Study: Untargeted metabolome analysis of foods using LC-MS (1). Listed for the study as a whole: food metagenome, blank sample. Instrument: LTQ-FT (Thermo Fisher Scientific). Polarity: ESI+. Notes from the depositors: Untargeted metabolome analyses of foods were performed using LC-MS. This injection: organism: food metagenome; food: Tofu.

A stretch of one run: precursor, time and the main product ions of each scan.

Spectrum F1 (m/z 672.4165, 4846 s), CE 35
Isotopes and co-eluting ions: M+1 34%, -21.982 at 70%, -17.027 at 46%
313.3676  11; 330.9099  41; 333.3779  9; 347.0067  7; 362.4464  11; 365.3929  9; 373.4220  6; 403.1447  8; 418.3344  5; 424.4741  15; 456.2556  23; 504.9496  7; 520.9433  23; 530.6105  9; 613.4072  23; 628.1097  8; 636.2595  10; 637.2509  20; 641.5891  10; 653.4816  30; 655.1608  100

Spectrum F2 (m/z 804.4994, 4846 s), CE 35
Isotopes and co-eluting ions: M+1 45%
505.2796  7; 545.2889  3; 585.4590  2; 627.3090  13; 628.4651  29; 645.4271  11; 646.4269  21; 668.4130  67; 669.3206  2; 670.5569  2; 686.4294  13; 688.4967  3; 725.4048  3; 750.5879  12; 767.8719  9; 768.4832  83; 785.3270  3; 786.4370  100; 787.4210  2

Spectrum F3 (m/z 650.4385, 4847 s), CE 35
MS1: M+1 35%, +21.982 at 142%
183.9367  100; 217.1378  5; 258.3114  19; 305.2179  23; 363.6863  6; 400.4691  9; 405.3931  6; 411.3915  14; 412.3612  6; 432.0521  14; 455.4616  6; 464.9056  6; 509.1990  8; 516.1285  8; 558.0981  17; 587.2346  8; 589.2480  14; 593.0981  10; 607.6976  24; 613.9478  19; 618.6328  8; 631.8696  37

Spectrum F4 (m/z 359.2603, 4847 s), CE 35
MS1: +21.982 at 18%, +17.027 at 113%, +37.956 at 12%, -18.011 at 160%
251.2503  17; 265.2014  7; 315.3335  3; 323.2329  2; 341.2144  100

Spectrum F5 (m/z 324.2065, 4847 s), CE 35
212.1143  3; 268.2110  100

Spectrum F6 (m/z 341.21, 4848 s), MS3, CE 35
110.9612  4; 120.9633  5; 145.0507  12; 149.2248  7; 161.0789  3; 173.0254  14; 177.2946  5; 197.2838  5; 216.8603  6; 233.1728  17; 235.2932  3; 247.2002  21; 251.3525  51; 260.9742  6; 285.3620  10; 305.1657  5; 323.2766  100

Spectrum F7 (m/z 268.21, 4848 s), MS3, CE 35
212.1626  100; 252.0020  7

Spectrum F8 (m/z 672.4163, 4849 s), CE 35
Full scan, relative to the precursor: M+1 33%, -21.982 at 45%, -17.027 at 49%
287.0525  13; 313.3004  9; 316.7236  9; 331.2009  94; 385.1180  9; 441.1253  10; 485.9839  21; 492.8280  57; 528.1027  42; 613.4656  6; 618.3195  21; 621.4520  17; 623.0413  11; 628.5077  13; 636.3916  10; 637.4233  69; 640.4985  14; 641.5339  15; 650.4368  21; 653.5043  32; 654.6528  50; 655.3091  100

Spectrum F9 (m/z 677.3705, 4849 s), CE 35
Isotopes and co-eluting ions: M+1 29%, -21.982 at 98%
347.1228  2; 515.4236  100; 516.4799  21; 659.5784  3

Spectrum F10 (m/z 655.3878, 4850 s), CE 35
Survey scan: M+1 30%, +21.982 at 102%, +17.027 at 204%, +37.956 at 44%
236.9719  14; 351.1129  18; 375.4587  30; 386.2958  14; 388.9893  31; 412.4099  49; 483.3409  8; 500.1819  23; 523.7662  10; 560.0923  23; 565.9399  21; 578.2134  34; 593.3149  30; 619.9504  19; 623.4404  13; 625.7778  14; 636.6397  100; 637.6285  86; 638.3376  21

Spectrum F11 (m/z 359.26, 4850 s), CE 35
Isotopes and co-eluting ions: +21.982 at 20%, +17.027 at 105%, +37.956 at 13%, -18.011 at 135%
247.0835  3; 251.2984  20; 265.2951  12; 296.3037  4; 315.2296  2; 323.3171  3; 326.7198  3; 328.1516  2; 341.2027  100

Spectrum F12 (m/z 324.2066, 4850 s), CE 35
212.1401  3; 268.1371  100

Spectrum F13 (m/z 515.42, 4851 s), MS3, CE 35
184.9598  8; 259.3624  34; 260.3160  12; 288.3126  44; 353.4436  100; 367.8162  17; 497.5249  19

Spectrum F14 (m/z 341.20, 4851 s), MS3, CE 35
121.0542  6; 122.9572  2; 134.9300  6; 137.0840  5; 144.6107  2; 149.0627  2; 159.0013  3; 171.1301  2; 172.8859  14; 232.9434  12; 251.2393  11; 256.7823  2; 281.3329  6; 305.1777  4; 313.3322  3; 323.3743  100

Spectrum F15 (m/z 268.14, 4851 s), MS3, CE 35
212.1102  100; 252.1234  3

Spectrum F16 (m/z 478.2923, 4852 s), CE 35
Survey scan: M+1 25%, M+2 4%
263.2472  3; 337.2862  57; 417.1950  5; 460.2892  100

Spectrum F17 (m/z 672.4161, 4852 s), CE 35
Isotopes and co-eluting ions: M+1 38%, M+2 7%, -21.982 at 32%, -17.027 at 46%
313.2361  5; 331.0111  100; 426.3716  5; 434.0474  8; 446.8775  7; 492.4935  6; 531.2264  6; 543.6627  7; 548.5740  6; 551.5132  5; 573.4663  9; 590.5527  10; 591.6107  19; 599.4011  12; 600.4389  7; 613.6619  6; 629.2795  7; 636.1830  16; 636.9406  9; 653.2971  8; 654.2622  42; 655.1645  11

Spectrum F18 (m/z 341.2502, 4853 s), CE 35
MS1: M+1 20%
135.0723  3; 175.0348  2; 247.2230  4; 305.1960  4; 323.2706  100

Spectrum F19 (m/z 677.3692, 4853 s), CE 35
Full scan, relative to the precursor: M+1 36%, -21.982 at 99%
347.2886  3; 365.1439  2; 515.4072  100; 516.3896  16

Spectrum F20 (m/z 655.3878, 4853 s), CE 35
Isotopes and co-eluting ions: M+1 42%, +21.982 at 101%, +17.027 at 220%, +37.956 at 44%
385.9289  26; 397.2750  22; 443.7801  10; 528.1651  10; 569.0635  30; 570.5542  11; 580.1959  23; 593.9816  9; 595.6705  24; 623.6667  44; 637.1234  100

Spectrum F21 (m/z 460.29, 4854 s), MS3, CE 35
154.9852  14; 161.3762  2; 163.0448  2; 165.2616  3; 179.1854  4; 207.2851  5; 245.2857  19; 259.2305  9; 263.2738  100; 277.2381  2; 289.4969  4; 293.1062  3; 306.3199  20; 321.2749  5; 334.5689  2; 337.3413  2; 347.1724  2; 348.5132  3; 350.2494  7; 417.0885  54; 442.4141  8; 443.5383  5

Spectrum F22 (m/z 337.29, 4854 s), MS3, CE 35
106.9970  38; 121.1506  29; 122.9914  22; 135.1311  27; 136.9783  23; 146.8393  41; 149.0668  52; 161.0417  50; 163.0783  36; 171.0666  16; 175.1115  23; 185.2787  16; 187.2490  28; 189.1995  23; 191.2772  19; 194.9350  19; 205.1797  39; 249.4057  17; 263.4370  33; 277.4578  64; 291.3682  30; 319.2923  100

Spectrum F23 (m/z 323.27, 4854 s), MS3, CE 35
131.0266  11; 143.0417  8; 149.0898  7; 156.8470  15; 160.9684  8; 163.0731  10; 169.0194  18; 183.0396  12; 197.0521  10; 199.2513  7; 213.1235  8; 215.0680  8; 217.3232  8; 223.0563  8; 245.2626  22; 247.2213  39; 249.2632  9; 253.2597  14; 267.2710  8; 285.4274  15; 287.3372  9; 305.1589  100

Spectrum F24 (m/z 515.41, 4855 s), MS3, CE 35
184.9001  13; 205.5008  10; 259.0966  100; 353.4119  67; 498.4131  62

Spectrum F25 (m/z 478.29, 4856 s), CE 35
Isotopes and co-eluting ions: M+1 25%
263.2303  2; 337.3017  49; 417.1331  4; 460.2903  100

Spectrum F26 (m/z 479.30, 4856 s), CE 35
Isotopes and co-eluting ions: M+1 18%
338.2841  40; 418.1566  2; 460.2633  21; 461.2308  100

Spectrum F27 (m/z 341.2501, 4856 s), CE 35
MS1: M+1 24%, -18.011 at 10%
135.1413  2; 147.0941  2; 305.2426  3; 323.2955  100

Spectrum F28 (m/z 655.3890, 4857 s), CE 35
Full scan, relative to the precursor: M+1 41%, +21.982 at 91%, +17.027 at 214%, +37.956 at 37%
393.1099  24; 424.3483  13; 448.3606  15; 450.8727  32; 461.5449  51; 471.0651  14; 472.2100  9; 475.3400  12; 477.5618  60; 483.3267  23; 519.1878  9; 543.2246  21; 565.4025  25; 566.3366  29; 595.5184  33; 597.6171  30; 609.5419  18; 618.2403  12; 620.1575  43; 636.7719  56; 637.6808  100; 639.5757  48

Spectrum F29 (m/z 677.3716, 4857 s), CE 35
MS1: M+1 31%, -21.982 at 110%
515.4380  100; 516.5602  20

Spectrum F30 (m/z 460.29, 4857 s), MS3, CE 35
153.0825  3; 154.9024  21; 163.1207  5; 165.0342  5; 167.6443  3; 168.5069  3; 172.8492  3; 175.2391  5; 209.0092  3; 245.2804  36; 259.0641  4; 263.2827  100; 277.2309  9; 289.3880  9; 306.2962  31; 306.9159  3; 337.2729  5; 361.3336  3; 362.5679  3; 399.3263  3; 417.1567  83; 442.4296  12
